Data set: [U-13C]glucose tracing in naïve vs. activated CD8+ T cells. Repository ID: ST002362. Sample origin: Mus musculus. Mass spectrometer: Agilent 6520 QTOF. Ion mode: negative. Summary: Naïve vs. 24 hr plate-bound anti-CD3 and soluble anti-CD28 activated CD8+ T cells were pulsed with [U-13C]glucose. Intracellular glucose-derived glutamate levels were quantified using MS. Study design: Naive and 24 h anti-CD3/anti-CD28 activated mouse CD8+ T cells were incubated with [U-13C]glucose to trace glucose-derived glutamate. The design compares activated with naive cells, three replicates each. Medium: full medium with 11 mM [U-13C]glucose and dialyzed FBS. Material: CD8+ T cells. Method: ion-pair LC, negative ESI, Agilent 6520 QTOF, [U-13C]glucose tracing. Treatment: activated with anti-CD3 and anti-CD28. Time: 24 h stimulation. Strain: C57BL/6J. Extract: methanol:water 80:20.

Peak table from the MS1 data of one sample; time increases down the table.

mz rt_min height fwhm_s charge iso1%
437.014 2.59 1.7e3 3 - -
278.994 2.59 1.4e3 6 - -
283.004 2.59 1.3e3 2 - -
218.993 2.60 1.7e3 11 - -
299.005 2.60 1.3e3 16 - -
403.015 2.60 1.2e3 6 - -
471.016 2.60 1.2e3 14 - -
369.009 2.60 1.5e3 4 - -
419.019 2.61 1.6e3 37 - -
371.010 2.61 1.3e3 6 - -
244.994 2.61 3.0e3 32 - -
246.999 2.61 1.5e3 16 - -
453.014 2.61 1.3e3 10 - -
433.014 2.62 1.2e3 7 - -
347.002 2.62 1.4e3 2 - -
435.009 2.62 1.4e3 3 - -
313.008 2.62 1.3e3 3 - -
425.011 2.62 1.2e3 12 - -
321.010 2.63 1.7e3 15 - -
353.008 2.63 1.3e3 5 - -
337.013 2.63 1.6e3 8 - -
317.007 2.63 1.5e3 6 - -
257.000 2.63 1.4e3 4 - -
369.009 2.63 1.7e3 13 - -
379.003 2.64 1.5e3 23 - -
230.996 2.64 1.4e3 4 - -
162.996 2.64 1.4e3 11 - -
212.998 2.64 1.4e3 7 - -
453.018 2.64 1.3e3 2 - -
395.004 2.64 1.2e3 4 - -
274.999 2.64 1.4e3 14 - -
453.013 2.64 1.4e3 9 - -
401.013 2.65 1.5e3 13 - -
409.010 2.65 1.4e3 2 - -
333.009 2.65 1.3e3 8 - -
283.006 2.65 1.3e3 8 - -
225.002 2.65 1.2e3 6 - -
264.996 2.65 1.7e3 7 - -
399.014 2.65 1.4e3 29 - -
268.998 2.65 2.1e3 18 - -
419.021 2.65 1.3e3 3 - -
437.015 2.66 1.8e3 1 1 17
265.000 2.66 1.6e3 1 - -
301.008 2.66 1.5e3 4 - -
369.014 2.66 1.3e3 2 - -
291.009 2.66 2.3e3 19 - -
319.003 2.66 1.7e3 5 - -
385.009 2.66 1.3e3 6 - -
323.010 2.67 1.9e3 16 - -
395.008 2.67 1.5e3 27 - -
435.014 2.67 1.4e3 15 - -
415.015 2.67 1.3e3 15 - -
212.996 2.68 1.2e3 4 - -
331.000 2.68 1.6e3 6 - -
433.014 2.69 1.4e3 8 - -
409.004 2.69 1.2e3 2 - -
287.001 2.69 1.7e3 1 - -
313.007 2.69 1.4e3 8 - -
345.000 2.69 1.3e3 2 - -
228.997 2.69 1.2e3 8 - -
377.006 2.69 1.4e3 21 - -
421.019 2.70 1.3e3 4 - -
417.014 2.70 1.5e3 50 - -
256.997 2.70 1.3e3 3 - -
121.032 2.70 1.3e3 9 - -
413.016 2.70 1.2e3 2 - -
325.004 2.71 1.9e3 39 - -
451.019 2.71 1.4e3 11 - -
333.014 2.71 1.2e3 3 - -
349.007 2.71 1.2e3 4 - -
289.010 2.71 1.5e3 7 - -
294.995 2.71 1.5e3 2 - -
419.017 2.71 1.3e3 5 - -
431.011 2.71 1.3e3 4 - -
231.000 2.71 1.2e3 3 - -
335.005 2.71 1.6e3 10 - -
469.019 2.71 1.3e3 16 - -
379.006 2.72 1.4e3 4 - -
457.010 2.72 1.2e3 2 - -
353.011 2.72 1.5e3 6 - -
317.004 2.73 1.5e3 4 - -
413.012 2.73 1.4e3 12 - -
419.012 2.73 1.4e3 2 - -
315.009 2.73 1.3e3 6 - -
277.000 2.73 2.4e3 4 - -
359.004 2.73 1.9e3 32 - -
263.000 2.73 1.3e3 10 - -
427.012 2.73 1.2e3 12 - -
120.030 2.74 1.7e3 12 - -
305.011 2.74 1.5e3 21 - -
383.014 2.74 1.5e3 18 - -
225.002 2.74 1.3e3 14 - -
280.997 2.74 2.0e3 13 - -
301.006 2.74 1.7e3 28 - -
289.006 2.74 1.5e3 4 - -
331.002 2.74 1.5e3 17 - -
265.001 2.74 1.4e3 3 - -
287.004 2.74 1.4e3 5 - -
363.005 2.74 1.4e3 2 - -
262.996 2.74 1.4e3 3 - -
431.007 2.74 1.2e3 1 - -
385.009 2.75 1.3e3 4 - -
276.998 2.75 2.5e3 10 - -
146.017 2.75 1.9e3 47 - -
331.003 2.75 1.5e3 28 - -
162.996 2.75 1.4e3 1 - -
333.009 2.75 1.4e3 5 - -
401.016 2.75 1.4e3 5 - -
409.008 2.75 1.2e3 2 - -
319.002 2.76 1.7e3 2 - -
168.994 2.76 1.6e3 18 - -
294.999 2.76 1.5e3 10 - -
251.003 2.76 1.4e3 16 - -
303.006 2.76 1.3e3 5 - -
129.019 2.76 1.6e3 14 - -
256.999 2.76 1.5e3 2 - -
325.006 2.76 1.4e3 2 - -
317.010 2.76 1.4e3 3 - -
421.020 2.76 1.2e3 2 - -
481.012 2.77 1.4e3 11 - -
180.990 2.77 2.1e3 23 - -
273.015 2.77 1.8e3 49 - -
150.998 2.77 1.4e3 32 - -
411.008 2.78 1.4e3 14 - -
327.005 2.78 1.4e3 3 - -
475.011 2.78 1.2e3 3 - -
226.993 2.78 4.8e3 16 - -
405.012 2.78 1.5e3 2 - -
437.016 2.79 1.8e3 15 - -
294.995 2.79 1.5e3 2 - -
319.005 2.79 1.5e3 6 - -
363.007 2.79 1.5e3 2 - -
230.999 2.79 1.4e3 12 - -
263.003 2.79 1.2e3 3 - -
409.005 2.79 1.4e3 2 - -
313.012 2.79 1.2e3 2 - -
381.009 2.80 1.4e3 15 - -
449.015 2.80 1.3e3 15 - -
471.015 2.80 1.3e3 7 - -
236.995 2.80 1.2e3 10 - -
151.000 2.80 1.2e3 2 - -
223.009 2.80 1.2e3 2 - -
359.002 2.80 1.8e3 3 - -
307.005 2.81 1.7e3 17 - -
351.003 2.81 1.6e3 3 - -
337.014 2.81 1.5e3 10 - -
305.008 2.81 1.4e3 2 - -
241.009 2.82 2.1e3 7 - -
319.000 2.82 1.8e3 2 - -
332.100 2.82 1.5e3 24 - -
267.002 2.82 1.2e3 5 - -
248.976 2.82 4.7e3 30 - -
218.992 2.82 1.9e3 18 - -
329.001 2.82 1.6e3 14 - -
180.992 2.82 1.6e3 4 - -
425.006 2.82 1.2e3 1 - -
379.005 2.82 1.7e3 1 - -
289.005 2.83 1.2e3 1 - -
212.997 2.83 1.4e3 1 - -
401.011 2.84 1.3e3 6 - -
403.013 2.84 1.3e3 9 - -
247.001 2.84 1.5e3 12 - -
431.010 2.84 1.4e3 9 - -
381.005 2.84 1.4e3 4 - -
305.012 2.84 1.3e3 3 - -
275.001 2.85 1.4e3 1 - -
441.007 2.85 1.3e3 11 - -
369.005 2.85 1.3e3 4 - -
303.004 2.85 1.3e3 3 - -
339.010 2.85 2.0e3 3 - -
371.011 2.85 1.3e3 12 - -
349.008 2.86 1.2e3 10 - -
241.009 2.86 1.9e3 3 - -
327.000 2.87 1.6e3 10 - -
319.006 2.87 1.5e3 2 - -
223.010 2.87 1.3e3 3 - -
455.015 2.87 1.5e3 14 - -
413.011 2.87 1.3e3 5 - -
397.012 2.87 1.4e3 5 - -
385.009 2.87 1.3e3 14 - -
287.003 2.88 1.4e3 4 - -
329.002 2.88 1.5e3 13 - -
313.009 2.88 1.2e3 4 - -
278.994 2.89 1.5e3 16 - -
399.014 2.89 1.4e3 32 - -
471.012 2.89 1.2e3 2 - -
339.007 2.89 1.8e3 22 - -
280.999 2.89 1.8e3 6 - -
345.004 2.89 1.4e3 15 - -
417.019 2.89 1.2e3 3 - -
294.997 2.90 1.8e3 11 - -
263.003 2.90 1.5e3 4 - -
369.005 2.90 1.3e3 1 - -
274.997 2.90 1.3e3 3 - -
335.004 2.90 1.4e3 8 - -
212.996 2.91 1.2e3 4 - -
289.007 2.91 1.2e3 7 - -
347.008 2.91 1.2e3 4 - -
319.002 2.91 1.6e3 3 - -
375.008 2.92 2.0e3 54 - -
401.016 2.92 1.2e3 2 - -
305.009 2.92 1.5e3 9 - -
487.015 2.93 1.5e3 8 - -
333.008 2.93 1.4e3 18 - -
415.016 2.93 1.3e3 11 - -
323.010 2.93 2.2e3 26 - -
489.014 2.93 1.3e3 6 - -
264.997 2.93 1.9e3 20 - -
457.014 2.93 1.4e3 30 - -
218.996 2.93 1.3e3 1 - -
381.005 2.93 1.3e3 8 - -
309.000 2.94 1.9e3 2 - -
315.010 2.94 1.3e3 9 - -
367.006 2.94 1.2e3 3 - -
212.998 2.94 1.2e3 2 - -
244.992 2.94 2.5e3 4 - -
118.992 2.94 1.8e3 22 - -
363.010 2.94 1.3e3 16 - -
417.018 2.94 1.2e3 2 - -
437.018 2.95 1.5e3 4 - -
419.014 2.95 1.5e3 13 - -
317.008 2.95 1.4e3 4 - -
162.990 2.95 1.7e3 9 - -
379.004 2.95 1.5e3 7 - -
401.012 2.95 1.7e3 7 - -
439.015 2.96 1.5e3 24 - -
150.998 2.96 1.4e3 11 - -
247.001 2.96 1.4e3 4 - -
328.998 2.96 1.3e3 7 - -
319.006 2.96 1.8e3 5 1 17
307.006 2.96 1.5e3 12 - -
319.001 2.97 1.9e3 3 - -
353.040 2.97 1.9e3 1 - -
389.010 2.97 1.4e3 25 - -
453.014 2.97 1.4e3 10 - -
285.005 2.97 1.4e3 8 - -
409.008 2.97 1.3e3 19 - -
441.010 2.97 1.3e3 15 - -
451.019 2.97 1.3e3 7 - -
411.007 2.98 1.4e3 3 - -
341.007 2.98 2.2e3 11 - -
278.997 2.98 1.2e3 2 - -
236.996 2.99 1.3e3 2 - -
433.016 3.00 1.6e3 15 - -
283.005 3.00 1.4e3 10 - -
299.004 3.00 1.3e3 12 - -
271.011 3.00 1.2e3 12 - -
129.032 3.00 1.5e3 3 - -
241.006 3.01 2.0e3 11 - -
379.002 3.01 1.7e3 16 - -
259.002 3.01 2.3e3 4 - -
317.007 3.01 1.2e3 5 - -
335.008 3.01 1.2e3 4 - -
268.998 3.02 1.8e3 5 - -
419.016 3.02 1.6e3 4 - -
345.004 3.02 1.3e3 10 - -
103.029 3.02 1.6e3 43 - -
275.000 3.02 1.2e3 7 - -
226.993 3.02 4.3e3 20 - -
353.049 3.02 3.5e3 8 - -
103.003 3.02 2.2e3 23 - -
230.998 3.02 1.3e3 7 - -
371.008 3.02 1.2e3 8 - -
335.003 3.03 1.3e3 2 - -
168.992 3.03 1.2e3 2 - -
321.008 3.03 1.5e3 13 - -
395.011 3.03 1.4e3 3 - -
295.001 3.03 1.3e3 2 - -
313.004 3.03 1.3e3 6 - -
439.014 3.03 1.2e3 4 - -
247.002 3.04 1.5e3 16 - -
469.016 3.04 1.4e3 3 - -
431.009 3.04 1.3e3 15 - -
281.000 3.04 1.7e3 5 - -
251.001 3.04 1.3e3 10 - -
417.011 3.04 1.3e3 2 - -
212.998 3.04 1.2e3 21 - -
236.996 3.04 1.2e3 8 - -
305.009 3.05 1.6e3 6 - -
294.997 3.05 1.4e3 1 - -
387.017 3.06 1.5e3 9 - -
162.990 3.06 1.5e3 3 - -
369.013 3.06 1.4e3 3 - -
473.013 3.06 1.3e3 28 - -
501.020 3.06 1.2e3 18 - -
333.013 3.07 1.4e3 1 - -
463.011 3.07 1.4e3 3 - -
335.001 3.07 1.3e3 2 - -
505.016 3.07 1.2e3 32 - -
471.016 3.07 1.4e3 19 - -
329.000 3.07 1.4e3 4 - -
191.006 3.07 1.2e3 9 - -
327.003 3.08 1.7e3 8 - -
301.007 3.08 1.6e3 10 - -
280.997 3.08 1.4e3 1 - -
319.006 3.08 1.7e3 6 - -
417.014 3.08 1.5e3 3 - -
182.991 3.09 3.6e3 75 - -
180.990 3.09 1.7e3 11 - -
351.006 3.09 1.7e3 7 - -
162.991 3.09 1.5e3 6 - -
278.994 3.09 1.3e3 10 - -
317.001 3.09 1.3e3 1 - -
285.002 3.10 1.3e3 7 - -
263.002 3.10 1.2e3 12 - -
403.014 3.10 1.2e3 4 - -
294.999 3.10 1.4e3 2 - -
421.014 3.10 1.3e3 2 - -
451.016 3.10 1.2e3 10 - -
335.007 3.11 1.5e3 7 - -
413.011 3.11 1.3e3 12 - -
425.011 3.11 1.3e3 23 - -
353.044 3.11 2.4e3 3 - -
355.013 3.11 2.3e3 44 - -
389.004 3.11 1.4e3 4 - -
487.018 3.12 1.3e3 10 - -
387.015 3.12 1.9e3 8 - -
317.006 3.12 1.3e3 3 - -
327.004 3.13 1.5e3 3 - -
489.020 3.13 1.4e3 4 - -
168.995 3.13 1.3e3 9 - -
485.013 3.13 1.3e3 2 - -
283.008 3.13 1.2e3 4 - -
395.008 3.13 1.3e3 18 - -
349.006 3.13 1.3e3 14 - -
403.008 3.13 1.2e3 2 - -
419.017 3.14 1.3e3 5 - -
311.004 3.14 1.2e3 5 - -
359.006 3.15 1.8e3 3 - -
343.006 3.15 2.3e3 59 - -
377.004 3.15 1.5e3 3 - -
287.004 3.15 1.4e3 3 - -
345.004 3.15 1.3e3 3 - -
307.003 3.16 1.6e3 6 - -
347.003 3.16 1.2e3 12 - -
234.999 3.17 1.3e3 7 - -
236.997 3.17 1.2e3 2 - -
326.999 3.17 1.9e3 6 - -
405.014 3.17 1.9e3 27 - -
295.003 3.18 1.4e3 5 - -
469.017 3.18 1.3e3 7 - -
230.996 3.18 1.2e3 4 - -
271.010 3.18 1.2e3 4 - -
381.009 3.19 1.3e3 18 - -
403.014 3.19 1.3e3 14 - -
359.004 3.19 1.8e3 7 - -
251.006 3.19 1.3e3 4 - -
257.000 3.20 1.5e3 3 - -
319.004 3.20 1.6e3 5 - -
274.996 3.21 1.4e3 4 - -
371.010 3.21 1.3e3 7 - -
268.997 3.21 1.8e3 3 - -
321.009 3.21 1.6e3 11 - -
337.012 3.21 1.5e3 2 - -
333.007 3.21 1.2e3 7 - -
389.008 3.21 1.2e3 5 - -
369.007 3.22 1.4e3 8 - -
411.007 3.22 1.4e3 17 - -
289.008 3.23 1.4e3 19 - -
146.019 3.23 1.6e3 2 - -
383.014 3.23 1.4e3 16 - -
223.011 3.23 1.4e3 3 - -
401.015 3.24 1.5e3 18 - -
311.002 3.24 1.3e3 4 - -
162.995 3.25 1.7e3 2 - -
327.003 3.25 1.5e3 2 - -
287.008 3.25 1.4e3 2 - -
409.006 3.25 1.3e3 10 - -
301.007 3.25 1.7e3 7 - -
405.016 3.25 1.6e3 7 - -
279.061 3.26 1.7e3 7 - -
180.990 3.26 1.6e3 6 - -
150.998 3.26 1.4e3 10 - -
451.016 3.26 1.2e3 7 - -
223.015 3.26 1.4e3 5 - -
343.005 3.26 2.5e3 9 - -
369.007 3.26 1.4e3 3 - -
248.981 3.27 2.8e3 2 - -
218.994 3.27 1.5e3 7 - -
278.992 3.27 1.3e3 6 - -
345.001 3.27 1.2e3 4 - -
257.003 3.27 1.5e3 6 - -
328.999 3.28 1.4e3 9 - -
335.010 3.28 1.2e3 1 - -
359.001 3.28 1.8e3 3 - -
319.005 3.28 1.6e3 2 - -
127.003 3.28 1.4e3 22 - -
146.017 3.29 1.6e3 5 - -
389.008 3.29 1.5e3 5 - -
118.991 3.29 1.2e3 1 - -
274.997 3.30 1.6e3 2 - -
162.996 3.30 1.6e3 2 - -
329.004 3.30 1.2e3 3 - -
337.014 3.30 1.5e3 3 - -
247.003 3.30 1.2e3 2 - -
331.001 3.30 1.2e3 1 - -
301.012 3.31 1.5e3 2 - -
225.001 3.31 1.4e3 19 - -
159.007 3.31 1.3e3 11 - -
303.010 3.31 1.2e3 2 - -
